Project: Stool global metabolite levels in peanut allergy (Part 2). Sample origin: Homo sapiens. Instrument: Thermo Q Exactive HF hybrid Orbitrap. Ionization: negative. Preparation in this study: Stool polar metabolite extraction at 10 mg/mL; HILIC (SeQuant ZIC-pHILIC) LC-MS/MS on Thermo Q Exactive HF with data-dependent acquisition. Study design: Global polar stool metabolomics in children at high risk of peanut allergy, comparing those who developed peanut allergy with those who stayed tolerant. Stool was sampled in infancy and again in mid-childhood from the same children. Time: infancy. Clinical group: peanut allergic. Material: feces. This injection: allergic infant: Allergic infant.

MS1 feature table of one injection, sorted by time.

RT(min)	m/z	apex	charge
11.17	356.1198	3.6e5	-
11.17	253.0565	2.6e5	-
11.17	114.0552	1.6e5	-
11.17	201.0372	1.2e5	-
11.17	129.0186	9.8e4	-
11.17	187.0609	9.1e4	-
11.17	101.0600	6.5e4	-
11.17	181.0597	6.4e4	-
11.17	231.0507	5.9e4	-
11.17	332.1099	5.8e4	-
11.17	515.1254	5.8e4	-
11.20	268.1037	2.7e5	-
11.20	531.1247	6.3e4	-
11.20	258.0621	6.0e4	-
11.22	191.0556	4.1e5	-
11.22	205.0349	3.3e5	-
11.22	225.0612	2.3e5	-
11.22	192.9860	1.8e5	-
11.22	303.0836	1.6e5	-
11.22	215.0325	1.4e5	-
11.22	135.9993	1.2e5	-
11.22	203.0556	1.2e5	-
11.22	89.0080	1.1e5	-
11.22	179.0120	1.1e5	-
11.22	373.0989	1.0e5	-
11.22	367.1052	8.2e4	-
11.22	264.0723	8.2e4	-
11.22	115.0391	7.9e4	-
11.22	303.0181	6.9e4	-
11.22	99.0079	6.4e4	-
11.22	276.1089	5.7e4	-
11.22	370.0602	5.7e4	-
11.24	87.0077	4.0e5	-
11.24	275.0887	2.4e5	-
11.24	88.0247	2.4e5	-
11.24	276.0724	2.3e5	-
11.24	353.1201	2.2e5	1
11.24	257.0779	1.7e5	-
11.24	153.0163	1.3e5	-
11.24	164.0712	1.3e5	-
11.24	309.0827	1.1e5	-
11.24	72.9920	1.1e5	-
11.24	353.0736	1.0e5	-
11.24	92.0464	9.7e4	-
11.24	208.0611	9.3e4	-
11.24	89.0085	7.6e4	-
11.24	144.0655	7.2e4	-
11.24	103.9981	6.7e4	-
11.24	165.0551	6.6e4	-
11.24	250.0392	6.0e4	-
11.24	257.0667	5.9e4	-
11.24	545.1728	5.6e4	-
11.26	149.0449	3.5e5	-
11.26	381.0843	3.2e5	1
11.26	275.0231	2.3e5	-
11.26	266.0880	1.5e5	-
11.26	90.0268	1.2e5	-
11.26	263.0406	1.1e5	-
11.26	368.1196	1.0e5	-
11.26	285.0840	8.6e4	-
11.26	189.0402	8.6e4	-
11.26	360.1415	7.9e4	-
11.26	129.0186	7.7e4	-
11.26	190.0178	7.7e4	-
11.26	330.1305	7.4e4	-
11.26	245.0278	7.0e4	-
11.26	290.0880	7.0e4	-
11.26	190.0173	6.9e4	-
11.29	286.0603	3.0e5	-
11.29	236.0803	2.7e5	2
11.29	141.0162	2.6e5	-
11.29	88.0540	2.3e5	-
11.29	137.0071	1.1e5	-
11.29	381.1017	1.1e5	-
11.29	89.0384	1.1e5	-
11.29	95.0130	9.9e4	-
11.29	380.0882	9.6e4	-
11.29	337.0776	7.8e4	-
11.29	153.0176	7.1e4	-
11.29	293.0811	7.0e4	-
11.29	201.0877	6.6e4	-
11.29	95.9790	6.0e4	-
11.29	472.1585	5.7e4	-
11.29	103.0027	5.6e4	-
11.32	398.1315	3.4e5	1
11.32	170.0453	1.8e5	-
11.32	161.0814	1.2e5	-
11.32	115.0393	1.0e5	-
11.32	144.0742	7.4e4	-
11.34	188.0090	3.7e5	-
11.34	161.0076	1.4e5	-
11.34	93.5234	1.4e5	-
11.34	353.1464	9.5e4	-
11.34	176.5667	7.5e4	-
11.34	352.1297	7.4e4	-
11.34	382.1355	6.2e4	-
11.37	145.0500	1.4e5	-
11.37	176.5672	1.1e5	-
11.37	326.0526	7.0e4	-
11.37	351.1045	6.3e4	-
11.37	220.0281	5.8e4	-
11.39	128.0345	3.9e5	-
11.39	313.0711	2.8e5	-
11.39	231.0619	2.5e5	-
11.39	93.0333	1.4e5	-
11.39	288.1202	1.4e5	-
11.39	143.1072	1.3e5	-
11.39	318.0496	1.2e5	-
11.39	90.0269	8.4e4	-
11.39	222.0437	8.4e4	-
11.39	99.0442	8.1e4	-
11.39	93.5236	7.9e4	-
11.39	83.4938	6.7e4	-
11.39	209.0451	6.6e4	-
11.41	188.1020	4.0e5	-
11.41	144.0660	2.5e5	-
11.41	304.1149	1.2e5	-
11.41	91.0390	1.2e5	-
11.41	385.1353	1.1e5	-
11.41	79.9561	1.1e5	-
11.41	149.9861	1.0e5	-
11.41	386.1569	1.0e5	-
11.41	377.1199	9.9e4	-
11.41	79.9557	9.1e4	-
11.41	401.1675	7.6e4	-
11.41	343.0595	7.2e4	-
11.41	189.0530	7.1e4	-
11.41	206.0098	7.0e4	-
11.41	362.0760	6.7e4	-
11.44	436.1128	1.8e5	-
11.44	125.0059	1.5e5	-
11.44	125.0035	1.1e5	-
11.44	151.0397	1.0e5	-
11.44	348.1232	8.6e4	-
11.44	296.0886	7.4e4	-
11.44	325.0773	5.6e4	-
11.46	167.9966	3.8e5	-
11.46	383.1196	3.3e5	-
11.46	271.0039	2.2e5	-
11.46	261.0728	1.5e5	-
11.46	364.0919	1.2e5	-
11.46	217.0825	7.5e4	-
11.49	204.0508	3.0e5	-
11.49	145.0613	2.6e5	-
11.49	163.9993	2.3e5	-
11.49	295.0936	1.5e5	-
11.49	207.9893	1.4e5	-
11.49	166.0538	8.9e4	-
11.49	236.0770	8.7e4	-
11.49	132.0295	7.9e4	-
11.49	466.1234	7.8e4	-
11.49	219.0506	7.7e4	-
11.49	115.0757	7.0e4	-
11.49	438.1285	6.1e4	-
11.49	335.0795	6.0e4	-
11.52	311.0985	4.2e5	1
11.52	144.9749	1.9e5	-
11.52	232.0459	1.8e5	-
11.52	125.0061	1.1e5	-
11.52	89.0387	6.6e4	-
11.52	283.2643	6.0e4	-
11.52	144.0756	5.8e4	-
11.52	111.0192	5.7e4	-
11.54	211.0244	1.2e5	-
11.54	265.0833	9.2e4	-
11.54	161.0561	8.5e4	-
11.54	94.9960	7.0e4	-
11.57	235.0459	9.5e4	-
11.57	215.0559	5.8e4	-
11.60	146.0762	3.6e5	-
11.60	376.0998	1.7e5	1
11.60	340.1248	9.8e4	-
11.60	135.0444	7.6e4	-
11.62	349.0888	1.8e5	-
11.62	271.0604	1.5e5	-
11.62	268.0862	1.4e5	-
11.62	471.0995	1.1e5	1
11.62	235.9998	9.6e4	-
11.62	91.0390	9.2e4	-
11.62	94.9627	9.0e4	-
11.62	371.1571	8.3e4	-
11.62	293.0425	7.4e4	-
11.62	383.0586	6.1e4	-
11.62	343.0592	5.9e4	-
11.62	309.1092	5.8e4	-
11.65	173.0562	1.3e5	-
11.65	316.1149	1.2e5	-
11.65	95.9791	1.1e5	-
11.65	239.9968	1.0e5	-
11.65	353.0726	9.1e4	-
11.65	96.9764	8.2e4	-
11.65	119.0342	7.1e4	-
11.65	351.0696	6.5e4	-
11.67	223.0457	2.6e5	-
11.67	291.0486	2.1e5	-
11.67	246.0439	2.0e5	-
11.67	164.0712	1.4e5	-
11.67	93.0336	1.3e5	-
11.67	326.1093	1.2e5	-
11.67	131.0455	1.2e5	-
